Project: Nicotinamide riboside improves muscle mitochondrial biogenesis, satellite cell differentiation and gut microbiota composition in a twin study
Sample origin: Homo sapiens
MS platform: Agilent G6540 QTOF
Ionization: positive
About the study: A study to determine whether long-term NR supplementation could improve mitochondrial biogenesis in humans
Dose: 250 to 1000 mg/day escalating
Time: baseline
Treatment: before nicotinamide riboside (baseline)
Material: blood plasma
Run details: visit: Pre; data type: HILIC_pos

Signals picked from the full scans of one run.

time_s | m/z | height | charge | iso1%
106 | 256.175 | 4.0e2 | - | -
106 | 244.190 | 1.4e3 | - | -
106 | 358.092 | 8.6e2 | - | -
106 | 181.133 | 7.5e2 | - | -
106 | 565.565 | 6.7e2 | - | -
106 | 283.140 | 5.8e2 | - | -
106 | 708.495 | 5.1e2 | - | -
106 | 372.273 | 4.4e2 | - | -
106 | 422.349 | 4.4e2 | - | -
106 | 453.344 | 3.7e2 | - | -
106 | 221.093 | 3.7e2 | - | -
107 | 462.262 | 4.4e2 | - | -
107 | 484.411 | 4.2e2 | - | -
107 | 512.334 | 2.0e3 | 1 | 47
107 | 482.322 | 1.5e3 | - | -
107 | 155.117 | 4.7e2 | - | -
107 | 440.386 | 4.5e2 | - | -
107 | 184.143 | 4.0e2 | - | -
107 | 290.105 | 3.9e2 | - | -
107 | 281.113 | 3.8e2 | - | -
108 | 469.392 | 1.0e3 | - | -
108 | 460.282 | 8.8e2 | - | -
108 | 504.306 | 8.1e2 | 1 | 33
109 | 266.111 | 5.6e2 | - | -
109 | 142.097 | 5.0e2 | - | -
109 | 538.538 | 4.7e2 | - | -
109 | 289.292 | 4.0e2 | - | -
109 | 746.565 | 3.7e2 | - | -
109 | 546.349 | 5.2e2 | - | -
109 | 429.339 | 4.6e2 | - | -
110 | 134.117 | 1.6e3 | - | -
110 | 497.423 | 1.1e3 | - | -
110 | 279.169 | 6.4e2 | - | -
110 | 213.195 | 5.4e2 | - | -
110 | 277.199 | 5.0e2 | - | -
110 | 150.126 | 4.4e2 | - | -
111 | 226.082 | 2.2e3 | - | -
111 | 251.185 | 5.9e2 | - | -
111 | 440.380 | 4.6e2 | - | -
111 | 148.111 | 3.9e2 | - | -
111 | 171.151 | 3.7e2 | - | -
111 | 203.064 | 7.1e2 | - | -
111 | 122.054 | 7.0e2 | - | -
111 | 127.122 | 4.1e2 | - | -
112 | 145.134 | 1.0e3 | - | -
112 | 385.348 | 6.6e2 | - | -
112 | 180.090 | 4.8e2 | - | -
112 | 294.206 | 4.3e2 | - | -
112 | 500.275 | 1.4e3 | - | -
112 | 282.279 | 7.4e2 | - | -
112 | 266.220 | 4.5e2 | - | -
112 | 193.143 | 3.9e2 | - | -
112 | 142.123 | 3.9e2 | - | -
112 | 133.077 | 3.8e2 | - | -
113 | 265.116 | 1.3e3 | - | -
113 | 428.383 | 6.9e2 | - | -
113 | 290.282 | 6.5e2 | - | -
113 | 157.133 | 5.7e2 | - | -
113 | 309.297 | 5.3e2 | - | -
113 | 111.091 | 4.9e2 | - | -
113 | 260.068 | 4.8e2 | - | -
114 | 538.347 | 7.8e2 | - | -
114 | 287.170 | 7.7e2 | - | -
114 | 364.141 | 5.5e2 | - | -
114 | 334.306 | 4.0e2 | - | -
114 | 199.083 | 1.7e3 | - | -
114 | 181.072 | 9.3e2 | - | -
114 | 365.345 | 4.8e2 | - | -
114 | 675.676 | 4.5e2 | - | -
114 | 562.347 | 4.3e2 | - | -
114 | 170.130 | 4.1e2 | - | -
115 | 139.050 | 6.1e2 | - | -
115 | 100.050 | 5.2e2 | - | -
115 | 454.293 | 1.9e3 | 1 | 36
115 | 243.184 | 1.8e3 | - | -
115 | 485.359 | 1.0e3 | - | -
115 | 143.154 | 9.6e2 | - | -
115 | 383.399 | 5.0e2 | - | -
115 | 150.112 | 4.0e2 | - | -
116 | 626.301 | 1.2e3 | 1 | 42
116 | 536.334 | 1.1e3 | - | -
116 | 476.274 | 9.4e2 | - | -
116 | 272.231 | 6.4e2 | - | -
116 | 299.138 | 5.8e2 | - | -
116 | 289.293 | 5.0e2 | - | -
116 | 319.283 | 4.3e2 | - | -
116 | 372.272 | 4.3e2 | - | -
116 | 519.331 | 4.0e2 | - | -
116 | 688.521 | 4.0e2 | - | -
117 | 530.323 | 6.6e2 | - | -
117 | 301.119 | 6.1e2 | - | -
117 | 346.128 | 4.1e2 | - | -
117 | 192.105 | 1.8e3 | - | -
117 | 537.535 | 1.0e3 | - | -
117 | 175.079 | 7.3e2 | - | -
117 | 551.211 | 6.0e2 | - | -
117 | 162.127 | 5.1e2 | - | -
117 | 340.351 | 4.7e2 | - | -
117 | 301.116 | 4.2e2 | - | -
118 | 112.039 | 8.6e2 | - | -
118 | 310.164 | 8.6e2 | - | -
118 | 145.985 | 8.3e2 | - | -
118 | 285.299 | 7.9e2 | - | -
118 | 313.154 | 6.9e2 | - | -
118 | 262.253 | 6.4e2 | - | -
118 | 336.320 | 1.0e3 | - | -
118 | 564.249 | 1.0e3 | - | -
118 | 702.535 | 7.2e2 | - | -
118 | 570.255 | 5.6e2 | - | -
118 | 214.179 | 4.6e2 | - | -
118 | 157.169 | 4.5e2 | - | -
118 | 615.178 | 4.4e2 | - | -
118 | 156.114 | 4.4e2 | - | -
118 | 208.170 | 3.8e2 | - | -
118 | 256.118 | 3.8e2 | - | -
118 | 1073.559 | 3.7e2 | - | -
119 | 1051.578 | 9.9e2 | 1 | 56
119 | 257.224 | 6.1e2 | - | -
119 | 364.304 | 5.6e2 | - | -
119 | 386.125 | 4.7e2 | - | -
119 | 169.132 | 4.5e2 | - | -
119 | 364.143 | 4.2e2 | - | -
120 | 235.121 | 7.8e2 | - | -
120 | 111.091 | 6.2e2 | - | -
120 | 300.203 | 6.1e2 | - | -
120 | 59.060 | 5.1e2 | - | -
120 | 439.382 | 1.8e3 | - | -
120 | 1027.576 | 9.5e2 | 1 | 64
120 | 369.346 | 4.3e2 | - | -
120 | 378.322 | 4.2e2 | - | -
121 | 352.166 | 2.1e3 | - | -
121 | 1003.576 | 9.3e2 | 1 | 78
121 | 353.169 | 8.7e2 | - | -
121 | 174.123 | 7.9e2 | - | -
121 | 557.445 | 5.9e2 | - | -
121 | 540.251 | 5.8e2 | - | -
121 | 1025.561 | 4.1e2 | - | -
121 | 484.386 | 3.9e2 | - | -
122 | 391.284 | 7.7e2 | - | -
122 | 546.261 | 5.3e2 | - | -
122 | 410.347 | 4.6e2 | - | -
122 | 137.114 | 3.8e2 | - | -
122 | 534.317 | 1.3e3 | - | -
122 | 251.156 | 4.3e2 | - | -
123 | 428.337 | 1.1e3 | - | -
123 | 983.610 | 5.7e2 | - | -
123 | 195.185 | 5.0e2 | - | -
123 | 591.182 | 4.6e2 | - | -
123 | 196.145 | 4.6e2 | - | -
123 | 528.431 | 4.2e2 | - | -
123 | 288.179 | 4.0e2 | - | -
123 | 665.460 | 3.9e2 | - | -
124 | 229.200 | 6.5e2 | - | -
124 | 535.319 | 6.0e2 | - | -
124 | 672.288 | 4.3e2 | - | -
124 | 234.097 | 3.7e2 | - | -
125 | 310.164 | 1.6e3 | - | -
125 | 336.313 | 8.8e2 | - | -
125 | 247.107 | 6.8e2 | - | -
125 | 266.223 | 6.7e2 | - | -
125 | 242.223 | 6.7e2 | - | -
125 | 148.043 | 6.5e2 | - | -
125 | 659.512 | 5.9e2 | - | -
125 | 227.211 | 5.8e2 | - | -
125 | 523.263 | 5.6e2 | - | -
125 | 381.341 | 4.9e2 | - | -
125 | 396.358 | 4.6e2 | - | -
125 | 961.622 | 3.7e2 | - | -
125 | 551.211 | 1.9e3 | - | -
125 | 227.173 | 1.1e3 | - | -
125 | 248.093 | 9.5e2 | - | -
125 | 159.150 | 9.0e2 | - | -
125 | 301.138 | 7.0e2 | - | -
125 | 358.208 | 6.7e2 | - | -
125 | 234.222 | 6.1e2 | - | -
125 | 378.177 | 5.9e2 | - | -
125 | 981.590 | 4.2e2 | - | -
125 | 180.102 | 4.2e2 | - | -
125 | 181.169 | 4.1e2 | - | -
125 | 398.372 | 4.0e2 | - | -
126 | 518.264 | 6.1e2 | - | -
126 | 280.237 | 4.5e2 | - | -
126 | 129.066 | 4.3e2 | - | -
126 | 136.050 | 5.7e2 | - | -
126 | 136.074 | 5.7e2 | - | -
126 | 112.049 | 5.6e2 | - | -
126 | 300.207 | 5.2e2 | - | -
126 | 484.412 | 4.9e2 | - | -
126 | 426.367 | 4.5e2 | - | -
127 | 126.066 | 1.1e3 | - | -
127 | 408.332 | 5.0e2 | - | -
127 | 396.328 | 4.9e2 | - | -
127 | 210.161 | 4.7e2 | - | -
128 | 498.403 | 4.0e2 | - | -
128 | 312.326 | 1.1e3 | - | -
128 | 120.102 | 5.2e2 | - | -
128 | 468.307 | 5.1e2 | - | -
128 | 196.124 | 3.8e2 | - | -
128 | 567.180 | 3.8e2 | - | -
128 | 453.339 | 3.7e2 | - | -
129 | 298.115 | 1.9e3 | - | -
129 | 516.248 | 8.1e2 | - | -
129 | 137.071 | 4.6e2 | - | -
129 | 223.216 | 3.8e2 | - | -
129 | 955.578 | 1.6e3 | 1 | 47
129 | 384.347 | 1.5e3 | - | -
129 | 522.257 | 1.2e3 | - | -
129 | 977.562 | 1.1e3 | - | -
129 | 243.207 | 5.7e2 | - | -
129 | 195.146 | 5.3e2 | - | -
129 | 337.275 | 4.3e2 | - | -
129 | 396.354 | 4.2e2 | - | -
129 | 999.539 | 3.9e2 | - | -
129 | 288.228 | 3.7e2 | - | -
130 | 333.299 | 8.3e2 | - | -
130 | 237.232 | 7.5e2 | - | -
130 | 333.143 | 6.5e2 | - | -
130 | 193.142 | 6.3e2 | - | -
131 | 109.076 | 7.2e2 | - | -
131 | 406.200 | 3.9e2 | - | -
131 | 212.145 | 1.1e3 | - | -
131 | 697.337 | 1.0e3 | - | -
131 | 386.124 | 7.1e2 | - | -
131 | 359.124 | 6.1e2 | - | -
131 | 211.142 | 5.7e2 | - | -
131 | 931.575 | 5.1e2 | - | -
131 | 702.533 | 5.1e2 | - | -
131 | 498.342 | 4.5e2 | - | -
131 | 251.185 | 4.3e2 | - | -
131 | 129.140 | 3.8e2 | - | -
132 | 245.187 | 1.1e3 | - | -
132 | 144.103 | 9.7e2 | - | -
132 | 440.379 | 4.6e2 | - | -
132 | 172.100 | 4.1e2 | - | -
132 | 150.127 | 4.0e2 | - | -
132 | 147.983 | 3.9e2 | - | -
133 | 139.049 | 7.6e2 | - | -
133 | 229.197 | 6.1e2 | - | -
133 | 492.247 | 5.3e2 | - | -
133 | 153.139 | 4.4e2 | - | -
133 | 498.258 | 8.8e2 | - | -
133 | 154.097 | 7.2e2 | - | -
133 | 318.184 | 5.1e2 | - | -
133 | 325.201 | 4.3e2 | - | -
134 | 224.127 | 5.3e2 | - | -
134 | 680.513 | 3.8e2 | - | -
134 | 213.196 | 5.7e2 | - | -
134 | 234.098 | 5.2e2 | - | -
134 | 629.500 | 3.8e2 | - | -
135 | 600.467 | 1.1e3 | 1 | 49
135 | 226.180 | 9.4e2 | - | -
136 | 200.139 | 7.2e2 | - | -
136 | 115.087 | 3.8e2 | - | -
136 | 452.277 | 1.2e3 | - | -
136 | 363.310 | 6.2e2 | - | -
136 | 365.343 | 5.9e2 | - | -
136 | 344.231 | 4.3e2 | - | -
136 | 474.261 | 4.1e2 | - | -
137 | 90.092 | 8.0e2 | - | -
137 | 266.222 | 6.5e2 | - | -
137 | 352.330 | 4.1e2 | - | -
137 | 197.130 | 3.8e2 | - | -
137 | 222.112 | 3.7e2 | - | -
137 | 296.150 | 1.2e3 | - | -
137 | 141.102 | 5.0e2 | - | -
137 | 208.168 | 4.3e2 | - | -
137 | 372.273 | 4.2e2 | - | -
137 | 710.211 | 3.7e2 | - | -
138 | 679.509 | 6.0e2 | - | -
138 | 601.472 | 5.2e2 | - | -
138 | 290.285 | 4.7e2 | - | -
138 | 131.162 | 4.7e2 | - | -
138 | 139.054 | 4.6e2 | - | -
138 | 277.198 | 3.9e2 | - | -
139 | 206.190 | 3.9e2 | - | -
139 | 385.348 | 3.9e2 | - | -
139 | 409.370 | 8.9e2 | - | -
139 | 381.338 | 6.3e2 | - | -
139 | 688.517 | 5.5e2 | - | -
139 | 299.141 | 4.9e2 | - | -
140 | 116.083 | 4.2e2 | - | -
140 | 181.172 | 3.8e2 | - | -
140 | 488.280 | 3.8e2 | - | -
140 | 466.299 | 1.1e3 | 1 | 34
140 | 391.341 | 5.3e2 | - | -
141 | 250.143 | 1.4e3 | - | -
141 | 351.325 | 4.9e2 | - | -
141 | 319.282 | 4.4e2 | - | -
141 | 364.307 | 4.2e2 | - | -
141 | 313.330 | 4.0e2 | - | -
142 | 111.091 | 6.2e2 | - | -
142 | 174.122 | 5.4e2 | - | -
142 | 111.055 | 4.4e2 | - | -
142 | 312.160 | 3.9e2 | - | -
142 | 270.156 | 6.4e2 | - | -
143 | 337.144 | 5.5e2 | - | -
143 | 521.271 | 3.8e2 | - | -
144 | 513.418 | 7.3e2 | - | -
144 | 155.081 | 7.1e2 | - | -
144 | 364.141 | 4.4e2 | - | -
144 | 378.325 | 7.8e2 | - | -
144 | 524.373 | 4.7e2 | - | -
145 | 155.117 | 5.2e2 | - | -
145 | 349.293 | 4.2e2 | - | -
145 | 760.577 | 4.0e2 | - | -
145 | 251.183 | 4.7e2 | - | -
145 | 256.176 | 4.5e2 | - | -
145 | 158.965 | 4.4e2 | - | -
146 | 242.222 | 7.9e2 | - | -
146 | 382.379 | 6.9e2 | - | -
146 | 244.262 | 3.9e2 | - | -
147 | 304.129 | 5.1e2 | - | -
147 | 462.320 | 4.3e2 | - | -
147 | 428.385 | 6.2e2 | - | -
147 | 710.205 | 4.9e2 | - | -
147 | 523.288 | 4.4e2 | - | -
147 | 746.553 | 4.0e2 | - | -
147 | 346.131 | 3.9e2 | - | -
148 | 600.471 | 9.9e2 | - | -
148 | 195.148 | 5.6e2 | - | -
148 | 289.292 | 4.3e2 | - | -
148 | 716.551 | 4.2e2 | - | -
149 | 615.485 | 8.1e2 | - | -
149 | 182.985 | 4.9e2 | - | -
150 | 469.392 | 8.7e2 | - | -
150 | 158.117 | 6.0e2 | - | -
150 | 206.191 | 5.2e2 | - | -
150 | 290.284 | 5.0e2 | - | -
150 | 484.385 | 3.8e2 | - | -
150 | 229.200 | 6.3e2 | - | -
150 | 237.232 | 6.2e2 | - | -
150 | 430.296 | 5.6e2 | - | -
150 | 372.275 | 4.3e2 | - | -
151 | 466.316 | 8.3e2 | - | -
151 | 665.461 | 5.0e2 | - | -
151 | 336.313 | 1.1e3 | - | -
151 | 212.142 | 1.0e3 | - | -
151 | 363.311 | 8.5e2 | - | -
151 | 488.300 | 7.7e2 | - | -
151 | 497.423 | 7.6e2 | - | -
151 | 448.309 | 6.5e2 | - | -
151 | 354.339 | 4.8e2 | - | -
152 | 243.135 | 7.9e2 | - | -
153 | 520.338 | 7.5e2 | - | -
153 | 365.344 | 4.8e2 | - | -
153 | 422.350 | 4.5e2 | - | -
153 | 223.216 | 4.1e2 | - | -
153 | 339.345 | 1.6e3 | - | -
153 | 260.150 | 1.3e3 | - | -
153 | 251.184 | 3.9e2 | - | -
154 | 227.175 | 1.2e3 | - | -
154 | 359.123 | 9.1e2 | - | -
154 | 265.115 | 6.6e2 | - | -
154 | 157.131 | 5.5e2 | - | -
154 | 214.180 | 4.0e2 | - | -
154 | 472.373 | 3.8e2 | - | -
155 | 114.128 | 6.8e2 | - | -
155 | 760.579 | 4.2e2 | - | -
155 | 288.087 | 4.2e2 | - | -
155 | 181.168 | 3.7e2 | - | -
155 | 64.016 | 1.8e3 | - | -
155 | 122.081 | 1.5e3 | - | -
155 | 279.170 | 1.2e3 | - | -
155 | 259.014 | 1.2e3 | - | -
155 | 409.371 | 7.6e2 | - | -
155 | 498.401 | 4.1e2 | - | -
155 | 325.199 | 3.9e2 | - | -
155 | 107.069 | 3.7e2 | - | -
156 | 227.155 | 9.5e2 | - | -
156 | 266.223 | 7.6e2 | - | -
156 | 707.491 | 7.2e2 | - | -
156 | 193.141 | 6.0e2 | - | -
156 | 300.043 | 5.2e2 | - | -
156 | 679.514 | 5.0e2 | - | -
156 | 364.144 | 4.8e2 | - | -
156 | 277.183 | 4.7e2 | - | -
156 | 174.125 | 4.4e2 | - | -
156 | 59.060 | 3.8e2 | - | -
156 | 190.050 | 1.7e3 | - | -
156 | 440.380 | 6.0e2 | - | -
156 | 198.156 | 4.4e2 | - | -
156 | 105.042 | 4.3e2 | - | -
156 | 645.496 | 3.8e2 | - | -
157 | 337.143 | 8.4e2 | - | -
157 | 302.198 | 7.9e2 | - | -
157 | 257.224 | 5.3e2 | - | -
157 | 208.172 | 4.9e2 | - | -
157 | 629.500 | 4.3e2 | - | -
157 | 659.513 | 4.0e2 | - | -
158 | 396.353 | 4.7e2 | - | -
158 | 385.355 | 3.8e2 | - | -
158 | 157.170 | 4.8e2 | - | -
158 | 251.154 | 4.5e2 | - | -
158 | 585.480 | 4.3e2 | - | -
158 | 325.204 | 3.8e2 | - | -
159 | 308.295 | 1.9e3 | - | -
159 | 311.314 | 9.8e2 | - | -
159 | 122.054 | 9.7e2 | - | -
159 | 231.084 | 9.1e2 | - | -
159 | 243.207 | 7.0e2 | - | -
